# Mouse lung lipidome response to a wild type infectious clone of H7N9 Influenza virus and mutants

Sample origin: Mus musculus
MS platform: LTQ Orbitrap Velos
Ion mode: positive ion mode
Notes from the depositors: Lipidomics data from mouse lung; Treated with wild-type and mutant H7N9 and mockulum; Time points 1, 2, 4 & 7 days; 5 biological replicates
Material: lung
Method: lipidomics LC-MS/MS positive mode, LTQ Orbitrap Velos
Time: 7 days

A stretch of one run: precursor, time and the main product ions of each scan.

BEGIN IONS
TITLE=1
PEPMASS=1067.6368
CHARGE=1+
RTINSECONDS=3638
787.326 18
843.390 88
899.452 100
955.514 92
1011.576 17
END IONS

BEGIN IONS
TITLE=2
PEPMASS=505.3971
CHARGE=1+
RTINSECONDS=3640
221.102 16
223.154 16
281.068 62
282.150 23
283.043 82
284.071 8
341.142 6
342.036 5
343.170 11
375.309 7
416.973 41
429.403 7
431.239 7
442.236 9
443.231 7
445.421 12
447.346 14
449.252 9
459.524 12
460.392 36
469.474 18
470.425 5
475.357 8
486.486 7
487.474 100
488.354 28
489.175 11
497.349 10
END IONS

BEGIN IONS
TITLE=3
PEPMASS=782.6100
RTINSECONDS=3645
95.085 4
109.101 3
121.100 2
124.999 4
135.116 2
146.981 13
184.072 100
264.267 11
265.270 9
294.314 4
337.272 3
363.287 6
390.307 2
391.318 21
392.290 4
419.350 3
577.514 4
599.494 6
END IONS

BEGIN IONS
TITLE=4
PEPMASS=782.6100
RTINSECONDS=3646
184.002 19
264.232 9
265.232 7
363.282 7
364.254 9
389.324 3
390.286 11
391.321 31
392.292 80
393.285 13
394.310 5
419.366 5
420.324 27
421.316 9
422.322 5
446.350 11
599.573 9
600.686 5
601.663 24
602.646 8
603.763 3
619.658 7
620.686 2
641.615 100
642.355 3
722.604 13
723.526 58
764.661 26
END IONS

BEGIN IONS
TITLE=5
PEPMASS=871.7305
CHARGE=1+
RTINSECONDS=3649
114.010 4
127.886 4
146.981 8
158.807 4
175.798 4
176.842 4
177.822 4
184.072 100
185.075 10
204.108 4
249.878 4
267.005 5
283.096 5
331.111 4
338.269 5
368.072 5
412.502 5
419.062 5
490.418 6
506.432 4
630.070 5
688.554 11
812.571 10
858.702 5
END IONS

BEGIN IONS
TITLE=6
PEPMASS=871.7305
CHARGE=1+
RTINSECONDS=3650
184.113 5
615.530 4
627.637 3
632.886 4
633.529 9
685.797 5
686.673 37
688.643 32
711.744 3
730.722 4
731.746 20
734.220 3
741.704 4
784.634 3
785.690 5
786.747 6
808.738 7
811.720 34
812.690 100
813.655 28
815.418 3
826.903 4
827.876 7
828.820 7
829.650 28
835.738 5
853.877 57
854.827 10
END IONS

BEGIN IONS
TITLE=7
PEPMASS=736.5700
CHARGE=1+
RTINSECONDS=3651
124.999 7
184.072 100
185.076 26
186.076 10
264.267 5
END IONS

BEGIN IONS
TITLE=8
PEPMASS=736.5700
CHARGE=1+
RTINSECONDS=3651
184.036 100
185.035 29
186.029 11
264.267 4
612.681 19
691.673 2
718.690 2
END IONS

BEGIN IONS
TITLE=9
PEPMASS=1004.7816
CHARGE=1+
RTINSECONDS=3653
402.312 19
430.299 13
431.152 10
437.286 30
545.519 12
599.692 18
623.611 15
624.566 36
625.618 64
641.554 12
695.594 12
723.429 56
778.906 12
785.657 9
816.954 10
832.487 11
836.995 20
870.647 16
924.182 18
941.235 10
942.091 19
942.714 12
943.811 9
944.934 10
960.236 10
971.079 9
986.892 100
987.915 10
END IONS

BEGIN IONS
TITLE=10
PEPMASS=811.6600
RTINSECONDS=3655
183.992 26
627.605 6
628.600 4
630.680 4
631.683 4
648.699 2
750.711 8
751.621 100
752.572 49
793.713 5
END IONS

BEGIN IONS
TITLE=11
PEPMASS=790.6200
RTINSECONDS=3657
184.062 100
185.046 28
186.066 16
605.634 64
649.609 14
747.536 8
771.740 3
772.749 10
END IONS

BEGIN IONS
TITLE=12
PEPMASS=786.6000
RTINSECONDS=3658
184.042 100
185.036 3
601.585 4
602.606 5
645.726 5
725.719 4
726.597 32
727.559 12
731.448 3
767.888 3
768.797 6
END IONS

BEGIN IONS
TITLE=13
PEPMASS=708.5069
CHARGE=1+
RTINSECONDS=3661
184.072 13
185.076 3
383.139 3
439.201 22
495.263 100
551.325 40
607.387 8
END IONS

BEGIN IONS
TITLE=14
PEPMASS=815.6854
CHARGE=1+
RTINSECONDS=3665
183.983 100
184.979 21
185.974 5
796.706 14
797.737 19
END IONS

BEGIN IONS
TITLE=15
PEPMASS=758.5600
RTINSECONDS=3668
183.996 100
280.986 7
390.326 3
391.246 3
392.275 6
393.356 2
420.352 3
421.292 5
429.054 4
503.153 6
574.588 5
575.558 4
617.625 81
618.422 2
697.744 4
698.545 36
699.582 25
739.705 3
740.660 7
END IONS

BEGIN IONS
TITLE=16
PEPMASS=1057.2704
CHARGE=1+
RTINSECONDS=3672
251.030 12
266.919 30
268.003 18
281.053 34
281.987 14
282.935 10
325.009 11
326.081 9
341.012 34
342.039 12
343.014 15
355.096 100
356.053 28
357.128 27
371.063 75
372.163 32
373.140 31
429.156 37
430.106 25
431.111 24
437.200 10
445.121 41
446.164 38
447.124 36
463.315 26
504.110 10
505.193 12
519.187 11
END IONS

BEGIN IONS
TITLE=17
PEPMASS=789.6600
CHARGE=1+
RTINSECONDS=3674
184.029 100
185.010 22
186.022 6
604.647 6
770.836 3
771.770 14
END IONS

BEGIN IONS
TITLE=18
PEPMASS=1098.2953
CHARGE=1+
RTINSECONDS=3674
435.268 33
453.385 16
472.328 32
477.385 24
482.320 28
551.655 18
607.795 33
626.620 19
636.723 35
669.717 25
688.452 20
735.791 22
747.502 35
810.076 28
836.703 47
845.912 17
849.768 17
867.969 22
895.915 17
901.981 33
958.643 38
999.953 54
1012.271 20
1040.061 17
1045.820 35
1068.973 15
1080.938 100
1082.547 30
END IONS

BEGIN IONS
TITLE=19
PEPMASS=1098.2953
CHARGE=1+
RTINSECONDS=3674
462.318 11
494.353 8
507.573 30
521.301 11
522.358 11
580.633 19
659.891 28
693.780 12
750.972 14
755.747 14
779.921 9
781.986 37
805.884 12
808.788 20
813.954 29
835.823 49
897.123 15
955.318 41
984.103 16
987.064 22
998.007 50
1026.797 20
1035.000 13
1039.234 41
1039.994 24
1080.120 100
1081.211 22
1081.982 22
END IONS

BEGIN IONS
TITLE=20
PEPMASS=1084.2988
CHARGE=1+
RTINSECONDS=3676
267.044 15
281.015 24
341.000 23
355.152 61
371.139 47
429.177 23
433.345 9
445.195 66
461.302 13
463.413 10
519.344 49
544.385 8
593.204 9
599.552 22
600.564 25
627.602 12
628.686 52
700.626 8
706.610 7
737.050 8
827.576 11
927.701 8
1024.352 7
1025.894 20
1027.521 29
1051.900 14
1066.052 100
1067.012 42
END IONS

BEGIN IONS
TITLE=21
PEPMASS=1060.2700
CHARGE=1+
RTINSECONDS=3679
268.939 27
281.100 54
282.076 23
341.076 39
342.995 34
355.129 67
356.086 36
357.094 64
358.135 24
371.190 56
372.078 32
373.106 51
375.162 22
430.143 47
431.154 28
433.323 100
445.219 32
446.162 28
447.147 62
448.165 35
461.236 71
521.187 23
575.604 25
577.733 54
578.804 44
604.606 38
1041.995 93
1042.942 60
END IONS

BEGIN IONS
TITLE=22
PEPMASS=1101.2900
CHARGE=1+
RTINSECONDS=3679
367.199 21
381.354 19
527.510 34
627.873 23
655.502 23
664.978 36
671.768 23
748.568 20
755.632 23
793.803 24
835.846 23
843.782 16
910.621 18
919.921 19
924.917 17
927.007 27
980.705 20
1008.393 23
1020.329 21
1038.154 23
1040.026 21
1041.978 24
1048.260 24
1065.116 20
1079.380 100
1080.237 21
1083.146 79
1083.979 63
END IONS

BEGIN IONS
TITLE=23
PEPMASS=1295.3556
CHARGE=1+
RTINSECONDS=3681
341.038 20
355.099 32
356.146 20
357.055 47
371.265 8
415.055 10
430.135 28
504.217 7
505.457 6
537.131 8
636.686 16
686.036 19
835.779 25
911.461 15
952.097 16
989.241 18
1187.213 20
1205.137 10
1245.552 18
1253.910 13
1259.761 24
1260.801 60
1261.448 100
1268.202 9
1278.479 43
END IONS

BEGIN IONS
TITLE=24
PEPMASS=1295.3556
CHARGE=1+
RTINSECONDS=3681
282.177 15
342.031 7
355.199 32
356.268 20
370.304 4
429.208 33
430.158 3
652.218 20
800.385 6
810.846 17
906.016 19
918.733 9
1221.331 20
1236.662 16
1244.090 9
1258.187 13
1259.561 45
1260.473 100
END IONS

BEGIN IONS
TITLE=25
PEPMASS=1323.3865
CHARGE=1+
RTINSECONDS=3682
281.152 8
283.048 27
327.755 7
341.106 40
355.044 100
356.258 11
357.077 16
371.190 42
373.255 12
429.134 92
430.206 20
431.221 81
445.148 15
446.283 20
503.100 35
504.367 13
505.360 12
519.131 16
615.704 8
933.832 9
939.633 12
955.780 10
958.992 10
1052.085 12
1052.747 8
1120.909 8
1261.351 74
1263.960 12
END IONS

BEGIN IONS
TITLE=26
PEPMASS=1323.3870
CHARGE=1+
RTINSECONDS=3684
281.079 28
325.074 19
341.189 12
355.145 54
356.132 22
370.933 17
372.119 10
415.186 7
429.179 84
430.161 41
445.280 18
446.311 25
503.259 38
504.207 39
577.240 10
632.724 5
756.605 24
784.723 12
804.699 12
858.641 7
901.867 5
1021.549 6
1121.122 13
1206.056 3
1243.299 12
1258.714 9
1260.373 100
1276.980 7
END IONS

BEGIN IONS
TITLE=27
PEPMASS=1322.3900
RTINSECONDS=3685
281.061 18
282.998 3
326.234 3
327.117 3
341.019 9
355.147 54
371.208 12
399.020 3
415.135 11
429.108 100
445.222 17
503.189 41
519.194 9
528.241 3
577.122 4
724.711 2
955.867 2
1038.580 6
1103.883 3
1118.896 2
1120.123 3
1159.887 5
1242.743 2
1258.452 15
1259.337 38
1262.869 4
1278.228 3
1304.137 3
END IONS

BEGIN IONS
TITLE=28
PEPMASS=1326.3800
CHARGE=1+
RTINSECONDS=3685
327.189 11
328.973 9
341.093 11
343.282 15
355.138 43
356.098 15
356.997 24
371.227 9
372.161 10
373.143 14
374.219 10
429.193 63
430.230 26
431.212 37
432.176 30
433.116 15
445.254 9
447.386 9
503.135 19
504.265 13
505.363 13
819.197 11
891.311 19
892.398 14
1262.534 42
1263.335 100
1266.984 19
1268.050 8
END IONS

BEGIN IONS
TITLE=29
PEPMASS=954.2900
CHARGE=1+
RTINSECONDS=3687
133.016 4
194.864 5
237.078 100
238.079 24
239.074 17
303.988 4
311.095 6
327.096 4
328.146 4
404.392 4
446.900 4
608.257 4
617.255 4
639.128 4
691.604 4
786.890 4
806.555 4
END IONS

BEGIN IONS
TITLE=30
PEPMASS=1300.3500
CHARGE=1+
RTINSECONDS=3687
258.828 24
263.977 24
328.801 23
340.123 25
626.573 24
653.495 25
967.587 22
1161.324 25
1184.259 29
1261.413 33
1297.428 100
END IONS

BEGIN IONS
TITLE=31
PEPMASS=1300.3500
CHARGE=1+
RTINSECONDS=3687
1265.356 100
END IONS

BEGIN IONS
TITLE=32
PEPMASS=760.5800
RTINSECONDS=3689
184.016 100
221.009 5
266.994 3
281.017 78
281.990 32
283.013 48
299.052 3
340.979 11
341.996 6
342.989 10
355.068 9
356.059 5
357.050 9
415.030 5
416.041 4
417.043 6
429.091 29
430.080 22
431.064 43
503.113 37
504.139 36
505.126 100
575.596 2
619.523 5
743.096 9
END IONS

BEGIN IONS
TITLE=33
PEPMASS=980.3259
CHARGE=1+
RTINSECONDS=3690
280.954 21
355.111 8
429.225 17
487.441 9
496.576 9
600.130 8
600.788 15
684.408 7
689.871 12
706.454 7
795.729 10
796.787 8
807.939 8
818.806 9
835.790 26
837.262 15
862.000 10
863.432 7
866.657 10
873.787 8
877.916 9
898.964 8
903.420 100
934.792 26
943.741 7
953.562 14
961.878 30
962.893 42
END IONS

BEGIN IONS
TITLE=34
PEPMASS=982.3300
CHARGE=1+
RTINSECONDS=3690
211.107 6
281.104 6
341.063 5
503.409 7
529.392 5
568.708 10
593.403 8
608.302 6
625.689 9
698.464 10
742.709 6
798.877 7
832.063 10
835.847 82
836.913 100
847.955 12
852.080 5
865.879 10
868.779 5
893.880 8
904.263 15
905.274 36
919.010 13
937.076 5
946.931 19
952.551 12
965.051 17
966.801 5
END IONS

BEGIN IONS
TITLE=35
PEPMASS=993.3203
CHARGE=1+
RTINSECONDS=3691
241.284 20
389.352 16
516.514 18
577.716 28
579.750 21
605.540 38
615.625 16
619.921 18
639.578 36
706.728 27
711.347 21
749.346 27
797.641 20
810.945 48
829.720 47
830.760 19
847.924 21
852.676 16
862.526 19
865.922 24
870.172 50
891.831 17
894.030 22
904.362 17
933.609 48
934.961 23
974.867 43
975.853 100
END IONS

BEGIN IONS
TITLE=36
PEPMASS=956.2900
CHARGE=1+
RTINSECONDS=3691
122.956 8
163.064 7
237.078 83
238.078 32
239.075 52
240.076 13
254.833 9
641.445 9
737.580 8
788.495 8
797.133 8
843.383 12
844.388 25
899.449 67
900.454 100
913.443 9
END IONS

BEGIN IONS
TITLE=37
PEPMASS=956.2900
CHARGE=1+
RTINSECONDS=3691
237.047 6
238.094 3
238.971 4
683.180 2
685.275 2
899.547 15
900.511 19
907.174 100
END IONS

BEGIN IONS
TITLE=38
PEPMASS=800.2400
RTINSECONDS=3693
184.001 100
184.880 7
658.756 9
659.668 73
740.567 12
741.550 8
756.716 5
757.695 8
781.777 15
782.838 9
END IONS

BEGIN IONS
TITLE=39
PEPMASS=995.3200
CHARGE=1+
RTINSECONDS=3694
307.362 16
369.089 47
389.264 16
419.029 26
527.356 17
576.789 28
603.623 37
615.562 43
639.806 24
651.476 73
658.581 29
688.638 36
738.463 33
741.302 34
788.349 35
809.836 46
810.781 100
831.864 16
833.740 36
835.841 76
857.839 36
871.645 15
874.464 42
889.990 18
907.752 44
934.745 42
962.578 51
977.775 59
END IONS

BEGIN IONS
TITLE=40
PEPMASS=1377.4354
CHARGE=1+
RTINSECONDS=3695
771.588 40
995.741 22
1158.651 71
1317.181 100
1319.149 51
1359.265 60
END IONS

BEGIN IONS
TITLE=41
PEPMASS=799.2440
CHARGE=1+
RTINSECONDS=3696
184.031 100
184.902 6
613.735 5
615.628 5
656.803 3
657.685 35
658.642 15
739.575 42
740.593 18
755.679 10
756.579 6
780.938 6
781.765 16
END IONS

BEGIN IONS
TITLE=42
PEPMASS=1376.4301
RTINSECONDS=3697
783.437 17
1010.889 86
1015.699 54
1140.211 38
1192.883 65
1242.216 36
1246.152 57
1315.097 36
1316.332 100
1341.485 42
1348.158 57
1358.349 70
END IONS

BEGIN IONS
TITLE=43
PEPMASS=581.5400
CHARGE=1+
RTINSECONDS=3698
123.025 6
124.106 3
137.019 8
138.119 4
139.046 3
151.113 4
152.146 3
165.151 4
166.198 2
221.228 4
222.279 4
223.261 2
239.206 48
240.207 33
241.192 11
249.302 4
250.296 8
257.252 4
267.246 29
268.256 33
269.282 13
313.280 68
325.314 3
339.278 4
525.288 2
536.558 2
563.595 100
564.518 3
END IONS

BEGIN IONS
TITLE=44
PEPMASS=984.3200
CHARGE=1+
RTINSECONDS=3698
237.023 30
376.881 23
383.327 40
433.279 60
532.485 25
556.576 24
589.501 28
614.545 30
642.641 47
655.703 30
709.681 23
727.426 23
728.555 36
784.965 23
809.852 28
810.714 32
836.737 24
837.880 89
853.987 32
887.617 24
895.780 34
907.491 88
923.492 44
938.073 43
952.827 28
966.230 41
966.965 100
967.778 42
END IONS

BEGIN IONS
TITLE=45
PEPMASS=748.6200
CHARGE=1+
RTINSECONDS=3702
184.032 100
184.882 5
364.276 17
385.303 6
607.622 13
730.665 4
END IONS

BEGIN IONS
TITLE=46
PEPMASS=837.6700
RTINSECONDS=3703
653.736 4
654.719 3
777.049 11
777.796 100
778.638 50
END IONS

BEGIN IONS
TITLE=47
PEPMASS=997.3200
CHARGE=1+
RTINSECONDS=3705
341.032 9
355.083 8
356.091 3
371.031 7
372.183 3
387.280 5
389.214 4
415.322 5
429.145 6
430.104 4
433.255 3
445.146 8
446.280 4
447.286 3
504.145 3
809.682 3
813.672 17
814.747 12
819.640 3
834.625 3
835.728 100
836.358 3
843.721 3
850.679 3
925.094 3
937.700 6
978.827 9
979.897 21
END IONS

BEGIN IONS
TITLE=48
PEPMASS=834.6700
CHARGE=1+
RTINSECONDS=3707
184.093 2
389.356 2
446.400 6
649.589 7
652.682 4
747.594 4
774.677 13
775.675 13
776.675 100
777.311 3
END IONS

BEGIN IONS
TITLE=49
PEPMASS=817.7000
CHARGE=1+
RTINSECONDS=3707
124.999 4
184.072 100
185.076 23
186.077 11
END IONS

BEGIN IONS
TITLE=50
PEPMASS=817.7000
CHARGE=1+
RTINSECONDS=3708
184.032 100
185.001 28
186.012 12
676.645 3
757.717 2
758.660 4
773.703 3
774.629 4
798.790 13
799.851 14
END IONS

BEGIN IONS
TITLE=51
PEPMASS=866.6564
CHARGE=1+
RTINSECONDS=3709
183.945 100
524.423 4
582.506 3
681.656 20
784.737 5
806.730 3
807.730 3
808.685 4
848.730 5
END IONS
